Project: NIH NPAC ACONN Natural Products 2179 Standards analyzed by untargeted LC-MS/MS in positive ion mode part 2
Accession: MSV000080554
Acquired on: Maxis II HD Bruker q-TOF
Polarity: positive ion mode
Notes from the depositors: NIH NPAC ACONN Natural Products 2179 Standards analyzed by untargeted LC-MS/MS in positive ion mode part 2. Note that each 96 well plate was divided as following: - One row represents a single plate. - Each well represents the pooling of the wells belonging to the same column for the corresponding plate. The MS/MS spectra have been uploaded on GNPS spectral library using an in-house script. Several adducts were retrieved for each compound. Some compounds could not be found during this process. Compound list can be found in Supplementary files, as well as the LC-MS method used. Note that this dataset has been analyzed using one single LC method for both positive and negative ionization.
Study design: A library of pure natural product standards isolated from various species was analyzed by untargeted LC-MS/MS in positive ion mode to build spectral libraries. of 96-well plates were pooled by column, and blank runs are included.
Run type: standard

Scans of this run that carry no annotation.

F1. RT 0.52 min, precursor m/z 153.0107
mz,intensity
78.996,36
79.020,7
88.990,8
90.948,5
90.983,4
97.008,100
101.012,15
104.994,16
108.992,7
109.012,30
110.020,12
118.017,12
123.007,32
132.016,6
139.000,11
140.980,35
141.017,32
141.990,5

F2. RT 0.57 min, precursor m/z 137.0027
mz,intensity
76.997,12
77.987,17
80.011,6
82.005,4
86.002,20
86.993,76
95.009,100
95.999,82
96.027,3
97.002,11
101.091,4
104.015,41
107.992,12
108.016,9
108.965,5
110.991,4
116.005,32
125.011,4

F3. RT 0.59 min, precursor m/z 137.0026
mz,intensity
71.007,4
77.986,21
79.002,4
86.003,19
86.993,100
95.008,70
95.998,87
96.998,8
102.947,3
103.998,6
104.015,27
106.999,4
107.990,4
109.962,3
116.913,5
116.997,5
118.996,5
125.011,19

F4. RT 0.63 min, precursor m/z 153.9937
mz,intensity
78.013,12
78.998,27
79.019,18
90.950,8
92.983,10
97.008,100
102.012,28
104.994,14
108.988,8
117.973,9
118.018,17
124.012,18
134.960,10
140.984,18
141.014,16
141.987,15
143.975,10
150.953,8

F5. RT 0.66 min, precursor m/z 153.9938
mz,intensity
72.935,9
78.995,70
79.019,35
80.026,10
91.955,10
97.006,100
101.013,25
106.979,14
108.945,15
108.962,36
116.907,9
117.001,17
119.018,9
123.000,11
124.007,12
140.982,41
141.012,13
143.968,10

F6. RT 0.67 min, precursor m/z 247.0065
mz,intensity
90.904,14
99.003,9
108.913,6
125.003,16
140.997,16
143.013,26
143.983,26
153.893,16
153.969,4
157.009,7
159.008,100
168.918,21
168.992,34
171.906,38
186.929,41
187.003,60
189.916,19
204.938,8

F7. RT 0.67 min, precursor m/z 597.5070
mz,intensity
136.977,12
154.989,16
170.959,21
172.996,10
442.485,7
442.992,9
451.492,13
472.484,7
507.504,13
519.498,51
519.995,14
528.498,100
528.993,27
536.470,9
537.502,19
545.484,22
545.975,11
565.972,9

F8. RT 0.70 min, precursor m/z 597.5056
mz,intensity
95.011,8
136.975,12
152.949,6
154.983,11
170.959,29
433.943,10
442.485,13
480.953,7
519.499,32
519.724,7
520.001,11
528.498,100
529.002,12
537.513,12
545.490,22
545.960,13
565.968,12
566.963,8

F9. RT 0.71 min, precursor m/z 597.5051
mz,intensity
150.955,8
152.946,11
154.988,8
170.960,16
173.952,7
248.910,6
498.501,15
507.504,8
519.489,23
520.004,12
528.496,100
528.999,32
537.503,14
538.000,13
545.487,8
545.938,10
545.987,7
565.959,9

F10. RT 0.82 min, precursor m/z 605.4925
mz,intensity
137.923,8
152.949,47
155.933,19
168.963,8
170.958,100
171.960,13
188.970,12
247.933,12
527.484,9
536.484,10
545.489,97
545.993,23
546.490,13
565.964,8
566.478,7
566.963,6
575.489,24
575.990,9

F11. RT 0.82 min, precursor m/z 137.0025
mz,intensity
77.986,8
86.001,19
86.959,6
86.992,58
87.999,4
95.010,100
96.000,50
97.004,6
97.996,4
100.945,3
104.015,32
116.008,19
116.135,4
120.002,4
125.010,15

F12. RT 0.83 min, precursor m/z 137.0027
mz,intensity
72.935,6
76.997,12
77.988,13
79.023,4
82.983,3
86.003,29
86.993,67
87.997,6
95.009,100
95.975,4
95.998,74
97.006,17
104.014,58
105.014,6
107.002,3
116.006,7
119.018,3
121.990,3

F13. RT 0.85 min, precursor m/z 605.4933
mz,intensity
137.924,7
152.948,39
154.947,6
155.935,25
170.958,100
173.947,13
188.971,20
247.932,7
321.929,8
489.485,8
536.483,6
536.989,7
545.488,85
545.988,9
546.485,10
565.969,9
566.973,8
575.495,21

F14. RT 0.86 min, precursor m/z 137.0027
mz,intensity
69.981,7
76.998,5
77.987,23
78.010,6
80.014,9
86.004,35
86.993,92
87.990,7
91.983,5
92.990,4
95.009,100
95.998,46
104.015,48
108.010,5
108.025,7
116.009,17
116.996,5
125.013,13

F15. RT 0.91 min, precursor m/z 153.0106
mz,intensity
78.996,49
79.022,12
88.965,6
88.995,9
90.946,10
97.007,100
101.013,10
104.961,5
104.994,19
108.991,12
109.015,12
110.021,35
123.008,14
125.005,11
138.970,8
139.002,21
140.982,35
141.017,20

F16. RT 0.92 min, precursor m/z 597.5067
mz,intensity
136.973,8
152.943,6
154.985,10
170.958,18
172.999,15
175.983,7
321.936,11
349.402,7
395.488,16
433.935,6
451.491,10
454.920,6
519.489,37
527.476,9
528.497,100
528.994,12
537.502,22
565.973,8

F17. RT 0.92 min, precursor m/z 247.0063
mz,intensity
78.994,6
90.903,24
125.001,11
125.973,7
126.927,6
140.994,15
141.017,6
143.011,49
143.985,23
153.898,17
159.007,100
168.917,19
168.991,32
171.907,39
171.979,17
186.929,49
187.003,60
189.917,13

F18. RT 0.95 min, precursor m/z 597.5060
mz,intensity
152.947,12
154.988,14
170.958,6
172.996,8
395.487,10
442.496,8
451.492,8
453.953,7
498.500,19
507.498,11
519.495,42
519.999,10
528.498,100
528.995,28
537.488,10
537.995,9
545.964,13
565.974,14

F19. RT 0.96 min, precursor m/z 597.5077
mz,intensity
95.013,9
136.974,9
154.989,6
155.935,6
170.958,14
172.995,10
247.931,7
319.934,10
451.494,11
463.484,6
498.497,11
507.499,11
519.492,29
528.499,100
529.008,22
537.490,10
545.488,14
545.982,6

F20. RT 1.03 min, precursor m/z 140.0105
mz,intensity
78.996,42
80.992,8
96.984,9
97.007,100
98.999,20
104.964,11
105.998,11
108.973,10
110.008,13
110.975,15
117.018,21
119.017,9
122.947,11
123.969,8
124.964,43
125.975,10
126.976,10
127.952,10

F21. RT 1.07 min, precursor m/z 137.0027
mz,intensity
77.000,9
77.987,14
80.012,4
86.004,40
86.965,5
86.992,75
87.995,7
95.010,100
95.908,7
95.998,64
97.004,4
99.007,9
100.995,6
104.014,69
105.011,3
108.012,6
113.018,5
116.007,15

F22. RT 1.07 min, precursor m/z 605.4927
mz,intensity
137.925,13
150.952,7
152.948,50
155.934,21
170.958,100
171.958,7
173.948,5
188.971,8
247.931,8
250.905,5
536.494,6
545.485,66
545.987,22
546.484,5
565.974,9
566.487,14
575.494,15
575.985,6

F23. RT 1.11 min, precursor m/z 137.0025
mz,intensity
76.998,9
77.986,22
86.002,25
86.992,45
88.004,8
94.983,5
95.009,100
95.998,59
97.002,4
102.000,5
102.958,4
104.015,42
105.011,3
109.991,4
116.008,8

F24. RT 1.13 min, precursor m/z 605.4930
mz,intensity
137.924,9
152.947,54
155.937,27
168.962,9
170.958,98
171.959,8
188.968,19
247.935,9
248.922,6
527.476,5
536.460,8
536.488,8
545.488,100
545.988,20
546.485,12
565.966,10
566.487,11
575.494,16

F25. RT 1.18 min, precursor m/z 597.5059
mz,intensity
136.973,7
155.930,7
170.958,19
247.935,6
250.913,9
442.492,13
451.490,7
498.998,7
507.493,9
519.480,19
528.494,100
528.735,6
528.996,17
529.490,13
537.507,25
545.486,6
545.954,6
565.960,10

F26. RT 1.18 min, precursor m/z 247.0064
mz,intensity
79.019,4
90.904,10
90.979,4
99.004,6
108.912,5
125.003,14
140.996,22
143.013,39
143.984,42
153.896,13
159.009,100
168.919,10
168.993,35
171.904,20
185.008,4
186.928,37
187.003,54
189.915,16

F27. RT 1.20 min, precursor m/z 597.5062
mz,intensity
152.947,13
154.986,6
172.998,6
247.930,6
319.927,6
395.478,12
433.941,12
451.496,8
453.949,7
498.492,9
519.488,20
528.496,100
528.989,14
529.501,15
537.500,14
545.490,5
565.966,12
566.950,6

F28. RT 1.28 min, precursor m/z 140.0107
mz,intensity
78.994,50
80.991,36
85.999,25
88.991,15
90.986,12
97.008,100
99.003,75
103.000,21
104.959,11
110.011,58
118.993,16
119.015,17
120.989,17
122.989,19
123.010,14
124.968,51
125.002,37
125.956,16

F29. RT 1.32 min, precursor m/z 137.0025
mz,intensity
70.959,6
77.987,32
86.001,17
86.992,55
87.966,5
90.952,8
95.009,100
95.999,67
97.000,7
99.005,5
100.986,8
102.955,6
104.016,77
107.969,5
108.015,12
114.972,6
118.995,6
120.965,6

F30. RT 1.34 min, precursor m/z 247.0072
mz,intensity
90.904,9
97.006,7
99.004,6
125.004,13
125.974,10
126.926,9
140.997,22
142.977,5
143.011,46
143.983,40
153.893,17
159.008,100
168.917,13
168.992,27
171.906,30
186.930,56
187.002,61
189.921,7

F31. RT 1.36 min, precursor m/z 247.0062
mz,intensity
90.905,11
125.001,20
125.973,10
126.925,10
140.996,20
143.013,50
143.984,44
153.897,17
159.008,100
160.009,5
168.918,20
168.991,22
171.905,50
171.987,5
186.928,40
187.004,79
189.918,8
204.943,8

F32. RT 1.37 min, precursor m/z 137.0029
mz,intensity
69.987,4
77.000,5
77.986,23
82.063,4
86.003,28
86.993,77
95.010,100
95.999,69
96.044,5
97.003,10
104.015,48
105.012,6
109.989,3
113.021,3
115.999,3
118.991,4
120.965,3

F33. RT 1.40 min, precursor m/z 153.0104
mz,intensity
72.936,8
78.996,38
79.019,13
97.007,100
101.012,12
104.954,8
104.996,12
108.990,13
110.021,15
118.023,10
123.009,19
125.003,10
132.015,10
135.925,8
140.979,27
141.018,14
141.988,22
142.999,11

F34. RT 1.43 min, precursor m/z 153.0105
mz,intensity
72.936,11
78.996,44
79.021,6
88.992,13
97.007,100
101.013,9
104.995,11
106.961,6
108.989,6
110.019,10
115.016,12
123.010,19
124.988,12
132.955,5
139.000,12
140.980,35
141.017,23
141.990,16

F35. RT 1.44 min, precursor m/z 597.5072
mz,intensity
136.975,12
154.988,8
155.931,4
170.960,12
172.996,7
319.932,6
380.370,4
442.469,8
498.991,7
507.495,14
519.492,33
519.685,6
528.497,100
528.998,29
529.510,9
537.503,7
545.988,6
565.966,6

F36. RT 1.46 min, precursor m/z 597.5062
mz,intensity
95.011,17
154.984,14
155.939,11
170.967,17
172.996,18
247.934,15
321.922,12
395.485,19
451.492,15
507.500,15
519.497,36
519.993,12
528.500,100
529.000,37
537.510,13
545.485,25
545.953,13
565.973,26

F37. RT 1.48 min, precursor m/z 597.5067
mz,intensity
95.012,7
136.975,8
154.984,11
155.932,8
170.957,14
173.000,11
247.932,8
265.942,8
395.478,7
442.491,7
498.495,9
507.501,20
519.489,34
528.498,100
528.999,25
529.493,6
545.490,7
565.961,12

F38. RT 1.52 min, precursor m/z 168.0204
mz,intensity
78.017,8
79.004,8
90.948,20
100.001,73
101.004,51
101.999,100
108.017,83
109.007,49
110.011,25
111.004,29
117.022,8
118.909,8
120.979,17
121.992,9
134.922,12
138.020,34
138.992,11
155.025,10

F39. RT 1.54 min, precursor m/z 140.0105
mz,intensity
78.957,13
78.993,57
88.987,11
93.985,7
94.067,10
97.007,50
99.003,100
101.992,12
108.959,19
109.000,8
109.942,8
110.010,14
111.000,8
117.015,24
123.977,14
124.966,30
125.002,20
136.933,10

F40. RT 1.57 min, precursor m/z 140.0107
mz,intensity
78.966,21
78.995,75
79.020,19
80.981,19
86.990,24
88.993,15
89.995,20
97.011,100
98.999,84
100.983,14
101.994,60
104.959,40
109.010,20
109.906,24
111.003,20
124.963,56
127.009,25
131.994,18

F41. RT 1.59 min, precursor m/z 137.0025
mz,intensity
72.990,7
77.000,15
77.989,37
78.992,9
86.002,42
86.993,64
87.928,9
87.984,7
95.009,100
95.999,73
97.004,7
102.951,7
104.014,74
105.004,7
106.013,7
116.006,39
118.002,7
125.011,10

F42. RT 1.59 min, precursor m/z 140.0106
mz,intensity
78.996,89
79.020,21
80.993,15
88.993,11
90.986,13
97.007,100
99.004,35
105.968,11
106.951,8
119.010,31
120.021,22
122.982,8
124.964,22
126.975,12
134.962,12

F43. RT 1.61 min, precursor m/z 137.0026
mz,intensity
69.987,4
77.003,9
77.947,5
77.986,47
85.972,3
86.002,19
86.992,93
95.008,100
95.999,77
97.006,21
99.008,3
104.014,92
109.006,4
116.007,14
117.003,4
118.946,5
119.990,4
125.013,8

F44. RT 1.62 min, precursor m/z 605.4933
mz,intensity
137.922,12
150.951,9
152.949,43
155.935,23
168.967,8
170.958,77
171.960,9
173.946,6
188.970,12
247.930,7
321.925,5
536.501,5
545.490,100
545.988,13
546.488,9
565.965,6
566.488,7
575.493,12

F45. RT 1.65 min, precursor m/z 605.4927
mz,intensity
133.006,5
137.923,11
150.952,9
152.948,39
155.934,13
170.958,100
188.967,22
247.933,7
321.930,7
489.486,6
536.484,9
544.491,8
545.486,81
545.993,25
546.489,11
565.976,8
566.485,10
575.488,19

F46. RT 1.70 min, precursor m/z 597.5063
mz,intensity
95.006,5
136.974,9
154.985,6
170.956,8
175.987,5
321.927,8
451.490,7
452.004,5
460.499,6
498.491,7
507.494,9
519.497,44
528.499,100
528.995,33
529.496,11
537.505,15
545.964,5
565.960,14

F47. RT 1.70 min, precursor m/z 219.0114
mz,intensity
80.995,5
90.989,6
97.007,9
99.004,5
108.992,4
122.988,7
125.963,6
140.999,16
143.932,4
143.985,59
145.932,4
149.998,4
157.016,4
158.954,6
159.007,100
168.964,4
201.000,11
219.010,8

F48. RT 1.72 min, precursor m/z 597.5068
mz,intensity
154.984,12
155.934,5
170.959,11
172.996,9
247.933,8
256.963,6
320.920,4
395.488,8
451.493,8
472.483,5
498.451,5
498.495,5
507.499,6
519.490,30
528.491,100
528.999,20
537.499,19
545.488,9

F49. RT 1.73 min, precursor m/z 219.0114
mz,intensity
97.006,4
98.101,3
125.973,8
134.958,3
140.996,5
143.933,7
143.983,23
152.968,3
158.957,13
159.007,100
194.996,3
203.987,6
219.013,5

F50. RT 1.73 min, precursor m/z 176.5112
mz,intensity
76.997,6
86.002,27
86.993,9
95.009,100
96.001,16
104.014,46
107.000,5
116.006,33
118.002,4
125.012,13
146.008,15

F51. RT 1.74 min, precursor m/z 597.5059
mz,intensity
136.975,16
152.946,7
170.958,7
172.994,12
247.932,9
321.932,8
453.958,10
498.491,15
507.496,11
519.499,28
520.486,7
528.497,100
528.998,19
529.506,20
537.501,9
538.008,6
545.487,5
567.477,5

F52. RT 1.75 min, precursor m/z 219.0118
mz,intensity
97.010,15
107.961,4
120.992,4
122.987,10
134.958,5
140.995,30
141.984,4
143.931,9
143.984,71
145.982,14
158.956,27
159.009,100
161.074,5
162.977,3
163.987,4
189.953,4
201.110,4
219.013,13

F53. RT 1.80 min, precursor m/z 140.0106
mz,intensity
78.997,12
79.018,11
80.984,22
88.999,10
97.008,40
99.005,100
101.992,21
104.962,18
106.956,10
110.014,20
117.015,41
118.015,16
118.852,11
122.987,8
124.966,32
125.003,49
125.973,10
126.977,11

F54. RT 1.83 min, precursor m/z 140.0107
mz,intensity
70.978,15
78.955,16
78.992,20
80.992,4
83.892,8
88.990,10
92.979,13
93.119,11
97.007,57
99.003,100
108.995,9
117.017,9
122.960,15
125.005,9
125.956,8
125.974,21
126.958,9

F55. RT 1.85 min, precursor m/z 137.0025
mz,intensity
77.984,12
86.003,24
86.915,7
86.993,80
87.901,4
94.870,7
95.009,100
95.999,91
100.001,7
100.991,6
101.995,5
104.015,37
109.008,6
115.011,4
116.006,19
116.994,6
120.947,6
125.013,5

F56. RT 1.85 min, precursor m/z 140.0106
mz,intensity
78.997,26
79.020,41
80.993,37
87.994,28
88.994,18
97.008,100
99.004,56
101.998,27
104.012,13
106.956,15
110.011,19
110.986,26
118.018,17
119.013,23
120.978,15
124.965,14
125.975,31
135.968,13

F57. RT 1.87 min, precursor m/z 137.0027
mz,intensity
74.010,3
76.999,4
77.987,26
78.986,7
85.953,4
86.003,41
86.918,4
86.992,84
87.925,9
95.009,100
96.000,99
97.009,7
103.966,4
104.016,67
107.010,4
116.009,8
120.960,4
126.006,4

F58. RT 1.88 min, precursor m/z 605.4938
mz,intensity
137.925,10
150.951,6
152.950,46
155.935,23
168.962,6
170.958,100
172.953,7
173.944,7
188.967,20
247.929,12
320.919,5
321.936,7
536.490,14
545.489,86
545.988,27
546.496,10
565.969,10
575.486,22

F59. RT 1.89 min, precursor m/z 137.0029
mz,intensity
76.997,8
77.986,17
78.996,8
86.002,28
86.992,76
92.978,4
95.009,100
95.998,58
97.006,5
104.014,49
105.016,4
107.002,4
109.989,4
116.005,16
116.986,5
118.947,4
125.014,4

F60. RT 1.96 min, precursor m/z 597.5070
mz,intensity
137.923,6
152.949,8
154.986,18
172.995,12
247.934,14
282.136,6
451.499,13
507.507,7
519.495,47
519.992,7
528.499,100
528.995,35
529.493,14
537.502,12
540.021,6
545.958,8
565.959,10
566.981,6

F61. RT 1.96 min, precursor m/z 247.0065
mz,intensity
90.903,21
108.915,8
124.999,20
127.989,4
140.998,21
143.012,31
143.983,22
153.895,10
157.013,4
159.007,100
168.917,29
168.991,29
171.907,28
171.978,6
186.929,69
187.002,65
189.915,11
204.939,6

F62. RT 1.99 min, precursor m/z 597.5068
mz,intensity
136.975,5
154.984,6
172.996,7
321.932,5
341.933,9
394.285,8
451.494,13
518.953,5
519.500,16
520.002,10
528.498,100
529.007,17
537.506,10
538.002,9
545.485,6
545.964,8
565.962,12
566.950,7

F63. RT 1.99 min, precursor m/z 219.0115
mz,intensity
79.016,6
80.992,6
97.008,7
99.004,7
133.995,4
134.955,6
140.994,8
143.928,7
143.982,43
145.977,8
158.957,14
159.008,100
159.081,4
179.953,4
187.080,4
201.001,5
203.988,9
219.012,8

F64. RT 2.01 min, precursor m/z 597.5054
mz,intensity
95.010,9
154.987,15
159.069,10
172.996,13
184.169,14
202.108,8
216.122,35
245.152,8
247.930,8
451.498,11
498.501,17
519.482,25
519.986,11
528.496,100
528.997,25
537.502,17
545.488,14
565.961,16

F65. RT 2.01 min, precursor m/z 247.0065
mz,intensity
87.903,5
90.904,5
108.912,12
109.977,7
125.002,28
125.973,5
140.997,18
143.012,52
143.983,31
153.895,43
159.006,100
168.918,37
168.990,54
171.905,46
186.928,58
187.002,74
189.917,17
204.938,9

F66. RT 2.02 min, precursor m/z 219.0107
mz,intensity
91.056,3
97.992,3
99.002,12
107.965,3
108.020,3
125.972,4
128.860,4
128.998,4
140.998,11
141.989,6
142.974,4
143.984,37
145.981,8
152.972,6
158.949,4
159.007,100
163.985,5
168.951,3

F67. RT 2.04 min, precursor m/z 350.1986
mz,intensity
86.095,21
155.090,4
158.078,4
169.106,6
170.116,11
171.081,11
183.080,6
184.087,5
185.102,4
211.078,4
215.109,6
216.096,4
230.096,6
241.086,4
247.099,6
332.193,8
333.193,8
350.198,100

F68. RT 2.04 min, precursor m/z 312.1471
mz,intensity
124.056,5
151.064,7
162.031,5
164.035,35
179.059,33
180.064,3
194.083,100
195.085,4
312.144,40

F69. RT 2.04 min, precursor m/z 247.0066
mz,intensity
90.904,17
97.007,7
109.977,7
125.001,14
125.973,11
127.985,4
139.001,5
140.996,11
143.013,28
143.982,26
153.894,29
159.008,100
168.917,16
168.993,32
171.905,49
186.928,66
187.003,56
189.918,14

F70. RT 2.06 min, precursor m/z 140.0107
mz,intensity
78.994,36
80.991,12
88.994,9
93.978,8
97.009,100
97.993,7
99.003,49
101.006,8
101.992,10
107.013,5
115.013,8
119.016,9
120.987,6
122.987,5
124.967,25
125.001,5
125.973,10
127.985,7

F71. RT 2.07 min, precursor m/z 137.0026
mz,intensity
72.941,5
76.996,12
77.988,14
78.015,5
80.011,8
86.003,54
86.993,58
87.928,5
87.993,7
95.010,100
96.000,62
97.005,12
102.951,6
104.014,65
105.008,6
108.005,6
116.007,10
120.011,7

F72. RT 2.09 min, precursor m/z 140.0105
mz,intensity
76.963,6
76.989,8
78.995,14
79.018,9
87.991,10
97.008,100
99.003,48
109.008,7
109.978,10
110.010,7
111.002,10
111.023,8
118.995,7
119.016,8
122.949,8
124.967,23
125.002,23
125.976,17

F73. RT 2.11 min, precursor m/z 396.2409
mz,intensity
147.069,5
163.064,11
177.093,4
178.087,49
179.090,5
280.118,3
280.156,100
281.158,9
378.228,45
379.231,7

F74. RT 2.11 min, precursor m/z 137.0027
mz,intensity
77.000,5
77.987,30
86.004,25
86.992,97
87.018,4
87.989,7
88.016,3
95.009,94
95.118,4
95.999,100
96.997,13
104.014,45
106.996,5
108.006,5
109.003,4
116.005,24
117.004,4
125.012,16
